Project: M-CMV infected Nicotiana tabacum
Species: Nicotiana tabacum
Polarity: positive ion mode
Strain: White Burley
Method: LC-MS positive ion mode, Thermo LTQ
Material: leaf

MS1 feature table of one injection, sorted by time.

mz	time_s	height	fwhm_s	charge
988.7	287	1.5e4	4	-
474.2	287	1.1e4	2	-
852.5	287	1.8e4	2	-
384.5	287	3.8e4	3	-
345.5	287	1.5e4	2	-
686.2	287	1.4e4	3	-
427.3	288	3.0e4	2	-
422.3	288	2.7e4	3	1
428.4	288	1.8e4	2	-
421.4	288	1.2e4	5	-
272.4	288	4.2e4	2	-
359.4	288	1.4e4	3	-
851.1	288	1.4e4	2	-
450.4	289	2.2e4	2	-
880.1	289	1.4e4	4	1
356.2	289	1.2e4	4	-
673.2	289	3.1e4	2	-
695.5	289	2.2e4	2	-
926.5	289	1.5e4	2	-
383.4	289	1.4e4	3	-
594.5	289	1.3e4	3	-
386.4	289	1.2e4	2	-
454.1	290	3.1e4	2	-
710.3	290	2.5e4	2	-
557.8	290	2.4e4	3	-
307.3	290	2.2e4	2	-
459.5	290	2.1e4	3	1
713.4	290	2.1e4	2	1
325.2	290	2.0e4	3	-
723.6	290	1.7e4	2	1
559.1	290	1.7e4	2	-
387.3	290	1.7e4	2	-
413.2	290	1.4e4	3	-
628.2	290	1.3e4	3	-
382.2	290	1.3e4	4	-
367.4	290	1.1e4	3	-
418.3	290	1.0e4	6	-
310.3	290	5.3e4	2	-
373.4	290	4.8e4	2	1
315.3	290	3.1e4	2	-
385.3	290	2.0e4	3	-
674.7	290	2.0e4	3	-
508.7	290	1.9e4	2	-
127.1	290	1.7e4	28	-
527.6	290	1.5e4	4	-
499.7	290	1.3e4	4	-
334.4	290	3.6e4	2	-
505.5	290	3.2e4	2	1
617.6	290	1.4e4	2	-
162.1	290	1.4e4	19	-
616.5	290	1.2e4	2	-
365.6	290	1.2e4	4	-
665.5	290	1.0e4	3	-
268.2	291	4.6e4	2	-
269.2	291	2.2e4	2	-
504.5	291	1.5e4	3	-
273.3	291	1.5e4	2	-
543.5	291	1.3e4	5	-
509.4	291	1.2e4	6	-
472.3	291	1.2e4	3	-
649.6	291	1.1e4	5	-
431.4	291	1.1e4	4	-
576.3	291	1.0e4	2	-
429.3	291	5.4e4	1	-
428.6	291	1.9e4	2	-
695.8	291	1.7e4	2	-
259.1	291	1.6e4	2	-
881.5	291	1.6e4	10	-
258.3	291	1.3e4	6	-
579.3	292	1.0e4	4	-
566.5	292	1.1e4	8	-
593.6	292	1.0e4	2	-
173.1	292	1.7e4	30	-
363.4	293	2.8e4	3	1
450.3	293	2.7e4	3	-
541.3	293	1.2e4	4	-
508.8	293	1.1e4	5	-
399.3	293	1.1e4	6	-
250.3	293	5.0e4	3	1
540.4	293	1.7e4	2	-
521.4	293	1.4e4	8	-
834.3	293	1.4e4	3	-
523.0	293	1.3e4	6	-
329.2	293	1.3e4	5	-
331.3	294	2.6e4	2	-
581.5	294	2.2e4	3	1
731.7	294	1.8e4	3	1
726.3	294	1.7e4	3	-
501.7	294	1.1e4	3	-
806.8	294	1.1e4	2	-
724.0	294	1.0e4	3	-
332.4	295	2.5e4	2	-
379.4	295	1.2e4	5	-
523.5	295	1.7e4	6	-
326.4	295	1.6e4	13	-
863.9	295	1.3e4	3	-
587.5	295	1.0e4	9	-
286.4	295	4.5e4	3	-
223.2	295	3.5e4	2	-
322.3	295	2.5e4	2	-
542.3	295	2.2e4	2	-
541.6	295	1.5e4	2	-
506.9	295	1.3e4	2	-
408.3	295	1.2e4	2	-
522.1	296	1.7e4	2	-
193.2	296	1.5e4	4	-
967.1	296	1.3e4	2	-
175.1	296	1.3e4	7	-
670.3	296	1.1e4	4	-
195.1	296	3.8e4	8	-
377.4	296	3.4e4	3	1
507.6	296	2.1e4	2	-
524.2	296	1.6e4	7	-
179.3	296	1.4e4	12	-
597.4	296	1.2e4	4	1
92.1	296	1.1e4	9	-
388.1	297	6.0e4	3	1
529.6	297	5.7e4	4	1
197.1	297	4.8e4	4	-
387.4	297	3.7e4	2	-
452.4	297	3.3e4	2	1
418.2	297	2.4e4	2	-
454.4	297	1.6e4	3	-
536.3	297	1.6e4	6	-
312.5	297	1.4e4	3	-
538.3	297	1.3e4	9	-
461.5	297	1.3e4	6	-
415.4	297	1.2e4	7	-
416.3	297	1.2e4	2	-
417.3	297	1.2e4	4	-
717.6	297	1.2e4	2	1
667.9	297	1.1e4	3	-
552.5	297	1.1e4	6	-
463.2	297	1.1e4	4	-
409.4	297	5.6e4	2	1
227.2	297	5.5e4	2	-
295.2	297	4.9e4	2	1
375.4	297	4.5e4	2	1
705.5	297	4.2e4	2	1
313.3	297	3.6e4	2	-
455.4	297	2.9e4	3	-
443.4	297	2.0e4	3	-
678.0	297	1.9e4	2	-
763.2	297	1.5e4	3	1
689.4	297	1.5e4	2	-
611.0	297	1.1e4	3	-
474.2	297	1.1e4	2	-
682.5	297	4.5e4	2	-
450.4	297	3.0e4	3	-
370.4	297	2.6e4	2	-
740.6	297	2.1e4	3	1
603.5	297	1.2e4	7	-
396.3	297	1.2e4	4	-
687.4	297	1.2e4	4	-
875.7	297	1.2e4	1	-
676.7	297	1.1e4	8	-
829.6	297	1.1e4	3	-
438.5	297	1.0e4	6	-
695.7	297	1.0e4	4	-
95.3	298	5.4e4	4	-
372.2	298	5.1e4	5	1
617.4	298	3.4e4	2	1
612.3	298	3.4e4	2	-
403.6	298	2.9e4	2	-
247.3	298	2.4e4	2	-
691.5	298	2.2e4	2	1
734.3	298	1.8e4	3	1
439.4	298	1.7e4	2	-
554.6	298	1.7e4	3	-
277.3	298	1.6e4	2	-
739.7	298	1.5e4	3	-
451.5	298	1.5e4	4	-
449.5	298	1.2e4	2	-
713.6	298	3.1e4	2	-
368.5	298	2.4e4	2	-
412.6	298	2.0e4	2	-
434.6	298	2.0e4	2	-
401.4	298	1.3e4	6	-
275.3	298	1.0e4	2	-
160.4	299	2.5e4	2	-
547.5	299	2.0e4	2	1
911.4	299	1.5e4	1	-
593.5	299	1.5e4	6	-
880.7	299	1.4e4	10	-
566.4	299	1.3e4	6	-
581.6	299	1.2e4	2	-
830.9	299	1.2e4	2	-
435.5	299	1.1e4	7	-
525.5	299	2.6e4	5	-
300.4	299	2.3e4	15	-
583.5	299	2.3e4	2	1
857.9	299	2.2e4	2	1
308.4	299	1.6e4	2	-
242.3	299	1.4e4	4	-
233.4	299	1.4e4	2	-
337.2	299	1.3e4	2	-
600.6	299	1.2e4	8	-
605.6	299	1.2e4	4	-
402.3	299	1.1e4	5	-
929.4	299	1.1e4	6	-
502.4	299	3.6e4	3	-
309.3	299	3.1e4	9	-
115.0	299	1.6e4	15	-
569.5	299	1.6e4	3	1
506.8	299	1.6e4	7	-
403.2	299	1.3e4	2	-
507.5	300	4.4e4	2	1
235.1	300	2.3e4	5	-
299.3	300	1.8e4	2	-
967.2	300	1.6e4	3	-
784.6	300	1.4e4	2	1
553.5	300	1.2e4	7	-
996.0	300	3.7e4	2	-
997.8	300	1.2e4	3	1
982.4	300	1.2e4	2	-
564.3	300	1.1e4	4	-
324.2	300	1.0e4	3	-
345.4	301	5.8e4	3	-
461.6	301	2.3e4	2	-
456.3	301	2.0e4	3	-
485.4	301	1.6e4	10	-
457.5	301	1.4e4	7	-
991.8	301	1.3e4	4	-
526.5	301	1.3e4	5	-
364.4	301	1.2e4	4	-
961.5	301	1.0e4	2	1
271.3	301	2.7e4	4	-
599.5	301	1.8e4	9	-
325.4	301	1.7e4	8	-
890.8	301	1.6e4	5	-
652.7	301	1.5e4	5	-
543.6	301	1.4e4	5	-
499.4	301	1.0e4	4	-
861.4	301	1.0e4	3	-
266.1	302	3.2e4	2	-
815.7	302	1.8e4	4	1
810.1	302	1.6e4	3	-
723.9	302	1.3e4	2	-
531.6	302	1.1e4	5	-
340.4	302	4.1e4	2	-
244.2	302	2.6e4	2	-
237.2	302	1.5e4	15	-
844.6	302	1.4e4	3	-
975.7	302	1.1e4	3	1
251.2	302	4.4e4	2	1
338.3	302	3.2e4	5	-
334.3	302	2.4e4	4	-
232.1	302	1.8e4	9	-
314.4	302	1.8e4	4	-
818.7	302	1.6e4	2	-
910.2	302	1.5e4	3	-
907.3	302	1.5e4	2	-
734.6	302	1.4e4	5	-
864.5	302	1.4e4	4	-
535.5	302	1.3e4	6	-
669.7	302	1.3e4	4	-
412.5	302	1.2e4	3	-
571.5	302	1.2e4	3	-
518.8	302	1.1e4	3	-
790.7	302	1.1e4	2	-
408.4	302	1.0e4	3	-
355.5	303	5.4e4	2	-
365.4	303	3.6e4	2	-
812.7	303	2.9e4	2	1
396.6	303	2.9e4	1	-
298.5	303	2.5e4	2	-
551.3	303	2.5e4	3	-
440.7	303	2.0e4	2	-
711.6	303	1.8e4	2	-
366.4	303	1.5e4	5	-
615.6	303	1.4e4	7	-
520.4	303	1.3e4	6	-
878.8	303	1.3e4	5	-
505.5	303	1.2e4	7	-
668.7	303	1.1e4	4	-
830.8	303	1.1e4	4	-
862.7	303	1.1e4	3	-
443.6	303	1.0e4	2	-
233.2	303	1.0e4	6	-
327.4	303	2.2e4	4	-
462.6	303	1.6e4	3	-
352.4	303	1.6e4	3	-
597.5	303	1.3e4	5	-
969.9	303	1.3e4	5	-
691.7	303	1.3e4	8	-
622.7	303	1.1e4	5	-
638.3	304	2.3e4	4	-
444.6	304	1.6e4	2	-
416.4	304	1.4e4	2	-
421.5	304	1.4e4	3	-
908.0	304	1.2e4	5	-
882.8	304	1.2e4	11	-
700.1	304	1.1e4	3	-
488.8	304	1.1e4	5	-
849.7	304	1.0e4	5	-
869.0	304	1.0e4	4	-
839.8	304	1.0e4	4	-
400.6	304	5.9e4	2	-
643.6	304	2.2e4	4	-
502.2	304	1.4e4	3	-
860.9	304	1.2e4	8	-
466.4	304	1.0e4	5	-
458.3	305	2.1e4	2	-
480.5	305	1.8e4	3	-
604.6	305	1.5e4	2	-
605.8	305	1.3e4	4	-
445.4	305	1.3e4	10	-
761.5	305	1.0e4	5	-
312.3	305	5.3e4	2	-
625.6	305	2.5e4	2	-
598.3	305	2.5e4	3	-
699.1	305	2.3e4	3	-
603.5	305	1.9e4	3	-
250.1	305	1.8e4	3	-
986.8	305	1.6e4	3	-
429.4	305	1.4e4	2	-
584.5	305	1.3e4	3	-
840.6	305	1.1e4	6	1
933.0	305	1.1e4	5	-
668.0	305	1.1e4	3	-
349.4	305	4.1e4	2	1
659.5	305	3.8e4	3	1
413.4	305	1.9e4	14	-
377.4	305	1.9e4	3	-
422.4	305	1.7e4	3	-
467.5	305	1.3e4	4	-
690.9	305	1.1e4	4	-
945.8	305	1.0e4	6	-
376.4	306	3.2e4	2	-
470.4	306	2.0e4	2	-
728.9	306	1.6e4	2	-
380.5	306	1.2e4	3	-
947.8	306	1.1e4	3	1
462.3	306	1.0e4	9	-
715.7	307	5.0e4	3	1
509.5	307	1.7e4	5	-
455.5	307	1.6e4	2	-
651.6	307	1.3e4	5	-
718.2	307	1.3e4	5	-
192.2	307	1.2e4	9	-
265.3	307	1.1e4	3	-
254.3	307	2.4e4	2	-
314.5	307	2.4e4	2	-
367.4	307	2.0e4	9	-
710.3	307	2.0e4	5	-
654.5	307	1.6e4	8	-
527.5	307	1.4e4	5	-
931.9	307	1.4e4	4	-
905.9	307	1.2e4	4	-
650.7	307	1.2e4	2	-
547.5	307	1.1e4	3	-
723.5	307	1.0e4	3	1
436.4	307	4.1e4	2	-
511.4	307	3.5e4	2	1
354.5	307	3.1e4	2	-
783.6	307	1.7e4	3	-
856.2	307	1.7e4	3	-
911.8	307	1.2e4	17	-
605.6	307	1.1e4	4	-
658.5	307	1.0e4	4	-
694.5	307	1.0e4	3	-
848.2	308	4.3e4	2	1
460.4	308	4.1e4	2	1
446.3	308	3.8e4	2	1
652.3	308	3.7e4	3	1
866.9	308	3.5e4	2	1
751.6	308	3.1e4	3	-
750.6	308	2.9e4	2	-
453.4	308	2.7e4	2	-
503.4	308	2.4e4	2	-
253.3	308	2.3e4	5	-
577.3	308	2.0e4	2	-
488.3	308	2.0e4	3	-
578.4	308	1.6e4	2	-
785.9	308	1.4e4	6	-
815.6	308	1.2e4	5	-
628.7	308	1.0e4	12	-
521.6	308	1.0e4	5	-
558.4	308	1.0e4	3	-
757.1	308	5.2e4	2	1
759.2	308	3.5e4	2	1
502.5	308	3.5e4	2	-
372.5	308	3.0e4	2	-
752.9	308	2.9e4	3	-
657.6	308	2.9e4	5	1
799.6	308	2.6e4	2	1
231.2	308	2.2e4	3	-
414.7	308	2.2e4	2	-
794.3	308	1.9e4	2	1
475.3	308	1.2e4	2	-
786.5	308	1.2e4	3	-
217.2	309	4.4e4	2	-
234.1	309	3.7e4	4	-
239.3	309	3.2e4	6	-
882.0	309	2.6e4	11	1
339.3	309	2.5e4	7	-
668.4	309	2.5e4	4	-
293.3	309	2.4e4	3	-
489.4	309	2.2e4	3	-
967.6	309	1.9e4	2	-
